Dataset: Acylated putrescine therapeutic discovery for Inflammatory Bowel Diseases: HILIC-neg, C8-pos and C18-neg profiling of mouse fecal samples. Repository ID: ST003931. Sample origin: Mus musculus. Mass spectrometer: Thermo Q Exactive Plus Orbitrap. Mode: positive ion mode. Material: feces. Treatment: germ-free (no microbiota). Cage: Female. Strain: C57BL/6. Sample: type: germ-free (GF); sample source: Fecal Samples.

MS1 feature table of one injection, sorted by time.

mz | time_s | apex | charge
585.230 | 205 | 2.5e5 | 1
597.288 | 205 | 4.1e5 | 1
618.370 | 205 | 6.7e5 | 1
580.350 | 205 | 4.1e5 | 1
595.274 | 205 | 3.2e5 | 1
573.292 | 205 | 7.2e5 | 1
553.338 | 205 | 6.9e5 | -
604.334 | 205 | 4.6e5 | 1
686.339 | 205 | 4.2e5 | 1
560.364 | 206 | 4.6e5 | 1
561.327 | 206 | 4.0e5 | -
554.342 | 206 | 2.5e5 | -
625.284 | 206 | 1.0e6 | 1
662.201 | 206 | 2.6e5 | 1
583.310 | 206 | 2.2e5 | -
618.238 | 207 | 7.8e5 | 1
542.251 | 207 | 2.8e5 | -
579.281 | 207 | 2.5e5 | 1
438.285 | 207 | 9.2e5 | -
531.310 | 207 | 5.3e5 | 1
403.230 | 207 | 5.0e5 | 1
604.390 | 207 | 2.7e5 | 1
381.248 | 207 | 1.4e6 | 1
538.302 | 208 | 9.4e5 | 1
252.157 | 208 | 5.1e5 | 1
456.281 | 208 | 8.0e5 | 1
621.363 | 208 | 8.3e5 | 1
812.391 | 209 | 3.3e5 | 1
417.332 | 209 | 3.2e5 | -
481.253 | 209 | 2.7e5 | 2
589.264 | 209 | 3.7e5 | 1
496.274 | 209 | 2.7e5 | 1
560.263 | 209 | 1.2e6 | 1
462.267 | 209 | 9.3e5 | 1
554.246 | 209 | 4.6e5 | 1
1031.591 | 209 | 4.5e5 | 1
450.725 | 209 | 2.8e5 | 2
396.272 | 209 | 2.3e5 | -
442.301 | 209 | 1.3e6 | 1
459.238 | 209 | 1.3e6 | 2
537.271 | 209 | 4.7e5 | -
497.305 | 209 | 3.7e5 | 1
500.309 | 209 | 3.3e5 | -
514.283 | 209 | 2.5e5 | -
1053.572 | 209 | 2.3e5 | 1
577.263 | 210 | 1.2e6 | 1
383.243 | 210 | 5.5e5 | 1
410.221 | 210 | 5.1e5 | 1
434.275 | 210 | 3.3e5 | -
450.307 | 210 | 3.0e5 | 1
503.264 | 210 | 5.9e5 | 2
496.303 | 210 | 4.0e5 | -
428.210 | 210 | 2.8e5 | -
515.315 | 210 | 2.8e5 | -
622.234 | 210 | 2.4e5 | 1
245.194 | 210 | 2.4e5 | -
296.212 | 210 | 2.4e5 | -
418.280 | 210 | 2.4e5 | -
514.252 | 210 | 4.3e5 | 1
523.290 | 210 | 2.4e5 | -
439.230 | 210 | 2.4e5 | -
458.347 | 211 | 2.2e5 | -
569.333 | 211 | 2.5e5 | -
671.288 | 211 | 3.8e5 | -
567.284 | 212 | 1.3e6 | 1
362.217 | 212 | 6.4e5 | 1
314.232 | 212 | 5.4e5 | 1
487.288 | 212 | 5.2e5 | -
455.262 | 212 | 3.1e5 | -
525.271 | 212 | 3.0e5 | -
543.281 | 213 | 6.3e5 | 1
501.270 | 213 | 5.0e5 | 1
557.297 | 213 | 4.8e5 | 1
574.380 | 213 | 8.9e5 | 1
246.243 | 213 | 8.6e5 | 1
523.256 | 213 | 7.9e5 | 1
470.296 | 213 | 5.5e5 | -
454.301 | 213 | 4.1e5 | 1
676.412 | 213 | 4.1e5 | 1
633.349 | 213 | 3.6e5 | 1
618.406 | 214 | 5.0e5 | -
500.249 | 214 | 7.5e5 | 1
427.267 | 214 | 3.1e5 | 1
298.199 | 214 | 3.3e5 | 1
358.228 | 214 | 1.0e6 | 1
532.294 | 214 | 8.1e5 | 1
545.275 | 214 | 3.5e5 | 2
413.305 | 214 | 3.2e5 | 1
488.249 | 214 | 3.0e5 | 1
523.764 | 214 | 3.0e5 | -
705.349 | 214 | 2.9e5 | 1
589.301 | 214 | 2.5e5 | 2
484.364 | 214 | 2.5e5 | 1
549.321 | 215 | 1.1e6 | 1
567.791 | 215 | 6.3e5 | 1
358.259 | 215 | 4.5e5 | -
611.315 | 215 | 4.5e5 | 2
662.432 | 215 | 2.8e5 | 1
241.141 | 215 | 2.4e5 | -
295.190 | 215 | 2.3e5 | -
489.320 | 215 | 2.3e5 | 1
535.305 | 215 | 3.3e5 | 1
480.257 | 215 | 4.8e5 | 1
326.233 | 216 | 1.1e6 | 1
384.274 | 216 | 9.5e5 | 1
460.290 | 216 | 4.7e5 | -
393.275 | 216 | 4.3e5 | 1
603.302 | 216 | 3.7e5 | -
458.275 | 216 | 3.2e5 | 1
308.222 | 216 | 3.1e5 | -
679.406 | 216 | 2.5e5 | 1
413.240 | 216 | 2.5e5 | -
359.270 | 216 | 5.6e5 | 1
439.290 | 216 | 7.8e5 | -
514.323 | 216 | 5.4e5 | 1
527.285 | 216 | 3.6e5 | -
461.272 | 217 | 6.5e5 | 1
369.225 | 217 | 6.5e5 | 1
347.243 | 217 | 3.0e5 | -
509.357 | 217 | 2.7e5 | -
240.196 | 217 | 3.6e5 | 1
311.222 | 217 | 3.3e5 | 1
401.337 | 217 | 1.1e6 | 1
390.300 | 217 | 2.6e5 | -
514.266 | 217 | 3.0e5 | 1
597.287 | 218 | 6.7e5 | 1
268.188 | 218 | 3.7e5 | -
501.305 | 218 | 3.1e5 | 1
378.212 | 218 | 1.3e6 | 1
482.226 | 218 | 8.0e5 | 1
243.195 | 218 | 7.7e5 | 1
464.283 | 218 | 5.8e5 | 1
517.331 | 218 | 4.8e5 | 1
722.316 | 218 | 4.5e5 | 1
318.275 | 218 | 3.0e5 | -
653.326 | 218 | 2.8e5 | 2
678.352 | 218 | 2.7e5 | 1
482.294 | 218 | 2.2e5 | 1
700.334 | 218 | 5.3e5 | 1
510.273 | 218 | 4.5e5 | 1
585.272 | 218 | 3.7e5 | 1
450.735 | 218 | 2.5e5 | 2
675.339 | 219 | 9.7e5 | 2
563.290 | 219 | 8.6e5 | 1
355.246 | 219 | 3.2e5 | -
631.312 | 219 | 4.8e5 | 2
719.365 | 219 | 3.6e5 | 2
234.185 | 219 | 3.6e5 | -
689.347 | 219 | 2.4e5 | 1
339.178 | 219 | 2.3e5 | -
588.396 | 219 | 1.3e6 | 1
450.234 | 219 | 6.2e5 | 1
328.248 | 220 | 2.8e5 | -
537.321 | 220 | 2.6e5 | 1
352.332 | 220 | 2.2e5 | -
632.422 | 220 | 8.1e5 | 1
242.175 | 220 | 1.1e6 | 1
571.312 | 220 | 2.9e5 | 1
371.241 | 220 | 2.7e5 | -
512.343 | 221 | 8.2e5 | 1
264.157 | 221 | 6.5e5 | -
353.230 | 221 | 5.3e5 | -
676.448 | 221 | 4.9e5 | 1
392.210 | 221 | 3.6e5 | 1
348.274 | 221 | 3.3e5 | -
546.274 | 221 | 2.4e5 | 1
298.199 | 221 | 7.3e5 | 1
386.290 | 221 | 6.4e5 | 1
555.318 | 221 | 3.3e5 | 1
553.339 | 222 | 8.5e5 | 1
225.149 | 222 | 3.7e5 | -
541.349 | 222 | 3.7e5 | 1
416.301 | 222 | 3.2e5 | 1
783.388 | 222 | 4.1e5 | 2
399.262 | 222 | 3.1e5 | -
279.217 | 222 | 2.6e5 | -
557.621 | 222 | 2.4e5 | 3
528.338 | 222 | 5.2e5 | -
528.270 | 222 | 4.1e5 | 3
739.362 | 222 | 3.2e5 | 2
542.284 | 222 | 1.3e6 | 1
553.294 | 222 | 3.2e5 | -
412.306 | 222 | 2.8e5 | -
285.206 | 222 | 2.3e5 | -
417.272 | 223 | 7.8e5 | -
383.267 | 223 | 5.2e5 | -
615.338 | 223 | 4.1e5 | 1
420.249 | 223 | 3.3e5 | -
573.328 | 223 | 2.9e5 | 1
432.241 | 223 | 2.7e5 | -
572.366 | 223 | 2.9e5 | 1
523.291 | 223 | 2.8e5 | -
519.314 | 223 | 6.3e5 | 1
454.234 | 224 | 3.3e5 | 1
327.008 | 224 | 1.4e6 | 1
585.328 | 224 | 1.2e6 | 1
384.274 | 224 | 6.6e5 | 1
280.188 | 224 | 5.4e5 | 1
331.002 | 224 | 4.7e5 | -
497.332 | 224 | 4.2e5 | 1
421.304 | 224 | 2.6e5 | 1
405.309 | 224 | 3.0e5 | -
570.952 | 224 | 2.3e5 | 3
399.322 | 225 | 9.2e5 | 1
619.310 | 225 | 8.0e5 | 1
223.064 | 225 | 6.2e5 | -
600.303 | 225 | 5.7e5 | 3
573.291 | 225 | 4.6e5 | 1
496.348 | 225 | 3.9e5 | -
629.654 | 225 | 2.6e5 | 3
414.321 | 225 | 7.3e5 | 1
339.178 | 225 | 3.4e5 | -
670.380 | 225 | 3.0e5 | -
511.261 | 225 | 5.8e5 | 1
359.188 | 225 | 5.7e5 | 1
399.181 | 225 | 4.2e5 | 1
377.199 | 225 | 3.6e5 | -
421.163 | 225 | 2.7e5 | -
253.143 | 225 | 2.4e5 | -
646.437 | 225 | 9.7e5 | 1
311.185 | 225 | 5.0e5 | 1
554.246 | 225 | 3.8e5 | 1
689.346 | 225 | 2.5e5 | 1
690.463 | 226 | 6.3e5 | 1
528.317 | 226 | 5.5e5 | 1
474.296 | 226 | 5.4e5 | 1
227.201 | 226 | 3.7e5 | -
554.282 | 226 | 2.8e5 | -
241.143 | 226 | 2.8e5 | -
1097.536 | 226 | 2.4e5 | 1
258.170 | 226 | 2.3e5 | -
560.263 | 226 | 1.4e6 | 1
462.267 | 226 | 1.2e6 | 1
569.334 | 226 | 1.2e6 | 1
263.125 | 226 | 7.9e5 | 1
672.336 | 226 | 6.0e5 | 3
376.261 | 226 | 4.0e5 | 2
398.275 | 226 | 3.9e5 | 2
366.264 | 226 | 3.7e5 | 1
906.497 | 226 | 3.1e5 | 1
375.321 | 226 | 3.1e5 | -
591.315 | 226 | 3.0e5 | 1
555.282 | 226 | 3.0e5 | 1
490.281 | 226 | 2.9e5 | -
496.278 | 226 | 2.5e5 | -
643.319 | 226 | 2.3e5 | 3
253.180 | 226 | 2.3e5 | -
351.215 | 226 | 2.2e5 | -
359.326 | 226 | 1.0e6 | 1
734.489 | 226 | 2.6e5 | 1
388.305 | 226 | 2.3e5 | -
514.291 | 227 | 4.6e5 | 1
422.171 | 227 | 2.5e5 | -
420.287 | 227 | 2.3e5 | 2
242.284 | 227 | 1.3e6 | 1
342.264 | 227 | 1.1e6 | 1
295.190 | 227 | 3.8e5 | -
570.384 | 227 | 7.0e5 | 1
516.280 | 227 | 5.5e5 | 1
650.354 | 228 | 2.7e5 | 1
666.333 | 228 | 9.9e5 | 2
563.336 | 228 | 5.8e5 | 1
280.188 | 228 | 4.5e5 | -
461.301 | 228 | 2.5e5 | -
238.144 | 228 | 2.4e5 | -
454.316 | 228 | 7.9e5 | 1
442.316 | 228 | 5.8e5 | -
318.300 | 228 | 4.5e5 | -
586.379 | 228 | 3.9e5 | 1
282.171 | 228 | 3.4e5 | 2
257.230 | 228 | 3.1e5 | -
744.369 | 228 | 2.2e5 | 3
256.299 | 229 | 2.6e5 | -
630.406 | 229 | 2.7e5 | 1
227.161 | 229 | 7.1e5 | 1
555.310 | 229 | 9.3e5 | 1
577.355 | 230 | 4.5e5 | -
290.269 | 230 | 3.9e5 | -
717.387 | 230 | 2.4e5 | 1
589.299 | 230 | 1.1e6 | 1
386.290 | 230 | 5.0e5 | 1
397.306 | 230 | 3.7e5 | -
416.337 | 230 | 2.9e5 | 1
347.305 | 230 | 6.8e5 | -
299.161 | 230 | 6.6e5 | 1
385.252 | 230 | 2.9e5 | 1
407.232 | 230 | 2.8e5 | -
243.159 | 230 | 2.2e5 | -
660.452 | 230 | 1.2e6 | 1
365.316 | 230 | 8.3e5 | 1
367.332 | 230 | 3.1e5 | 1
401.337 | 231 | 2.6e5 | -
704.479 | 231 | 8.2e5 | 1
405.283 | 231 | 6.6e5 | 2
774.383 | 231 | 4.8e5 | 2
383.269 | 231 | 4.5e5 | 2
407.324 | 231 | 2.6e5 | -
543.509 | 231 | 4.6e5 | 1
748.504 | 231 | 3.3e5 | 1
254.211 | 232 | 6.6e5 | -
444.295 | 232 | 6.5e5 | 1
427.296 | 232 | 5.7e5 | 2
409.256 | 232 | 3.9e5 | 1
332.290 | 232 | 3.7e5 | -
603.318 | 232 | 3.2e5 | 1
242.211 | 232 | 1.0e6 | 1
372.347 | 232 | 4.4e5 | -
449.309 | 232 | 2.8e5 | 2
239.161 | 232 | 7.8e5 | 1
344.279 | 233 | 1.3e6 | 1
310.235 | 233 | 9.3e5 | 1
309.206 | 233 | 2.8e5 | -
628.426 | 233 | 4.6e5 | 1
444.332 | 233 | 4.4e5 | -
602.303 | 233 | 2.8e5 | -
278.209 | 233 | 2.6e5 | -
337.235 | 233 | 1.3e6 | 1
297.242 | 233 | 1.2e6 | 1
644.421 | 233 | 3.1e5 | 1
279.232 | 234 | 1.1e6 | 1
244.263 | 234 | 8.3e5 | 1
315.253 | 234 | 7.9e5 | 1
601.300 | 234 | 7.1e5 | -
403.293 | 234 | 6.3e5 | -
430.293 | 234 | 3.6e5 | 1
288.253 | 234 | 3.2e5 | 1
609.363 | 234 | 2.5e5 | -
688.449 | 234 | 2.5e5 | 1
408.310 | 234 | 4.4e5 | 1
440.337 | 234 | 3.5e5 | 1
382.295 | 234 | 3.7e5 | 1
635.398 | 234 | 2.3e5 | 1
327.078 | 235 | 4.2e5 | 1
689.346 | 235 | 3.6e5 | 1
333.204 | 235 | 3.1e5 | 1
517.331 | 235 | 1.1e6 | 1
269.172 | 235 | 3.9e5 | -
482.294 | 235 | 3.0e5 | 1
239.128 | 235 | 2.3e5 | -
674.468 | 236 | 1.3e6 | 1
270.206 | 236 | 8.7e5 | 1
718.495 | 236 | 8.6e5 | 1
464.283 | 236 | 6.5e5 | 1
240.232 | 236 | 5.0e5 | 1
292.188 | 236 | 4.4e5 | -
412.792 | 236 | 3.5e5 | 2
500.304 | 236 | 2.9e5 | 1
368.263 | 236 | 2.3e5 | 2
332.279 | 236 | 2.3e5 | -
463.306 | 236 | 2.3e5 | -
712.411 | 236 | 2.2e5 | 1
387.193 | 236 | 9.3e5 | 1
390.277 | 236 | 7.3e5 | 2
762.521 | 236 | 3.8e5 | 1
539.323 | 236 | 2.4e5 | 1
806.547 | 236 | 2.3e5 | 1
309.242 | 236 | 2.2e5 | -
456.317 | 236 | 6.5e5 | 2
313.237 | 236 | 5.4e5 | 1
409.175 | 236 | 3.7e5 | -
434.304 | 236 | 9.0e5 | 2
412.290 | 236 | 8.0e5 | 1
399.272 | 237 | 5.5e5 | -
392.278 | 237 | 3.6e5 | 1
478.330 | 237 | 3.6e5 | 2
636.431 | 237 | 2.4e5 | 1
447.915 | 237 | 1.3e6 | 1
450.873 | 237 | 1.1e6 | 1
456.864 | 237 | 6.7e5 | 1
445.918 | 237 | 6.4e5 | -
451.909 | 237 | 4.2e5 | -
665.952 | 237 | 2.6e5 | 1
575.326 | 237 | 2.5e5 | 1
546.309 | 237 | 2.9e5 | 1
412.306 | 237 | 5.0e5 | 1
453.369 | 238 | 4.2e5 | 1
686.469 | 238 | 2.8e5 | -
387.358 | 238 | 5.3e5 | 1
702.408 | 238 | 2.5e5 | 1
408.395 | 238 | 8.8e5 | 1
479.396 | 238 | 5.2e5 | 1
310.201 | 238 | 3.3e5 | 1
358.295 | 238 | 3.2e5 | 1
343.154 | 238 | 2.6e5 | 1
702.463 | 238 | 2.6e5 | -
565.430 | 238 | 2.2e5 | -
458.348 | 239 | 4.8e5 | 1
386.254 | 239 | 2.3e5 | -
544.312 | 239 | 3.4e5 | 1
493.281 | 239 | 3.4e5 | 1
360.274 | 239 | 2.6e5 | -
335.219 | 240 | 1.0e6 | 1
394.295 | 240 | 8.1e5 | 1
367.245 | 240 | 7.6e5 | 1
568.311 | 240 | 6.3e5 | 1
327.253 | 240 | 5.9e5 | -
330.264 | 240 | 5.4e5 | 1
295.227 | 240 | 6.4e5 | 1
492.327 | 240 | 2.7e5 | 2
732.510 | 240 | 8.6e5 | 1
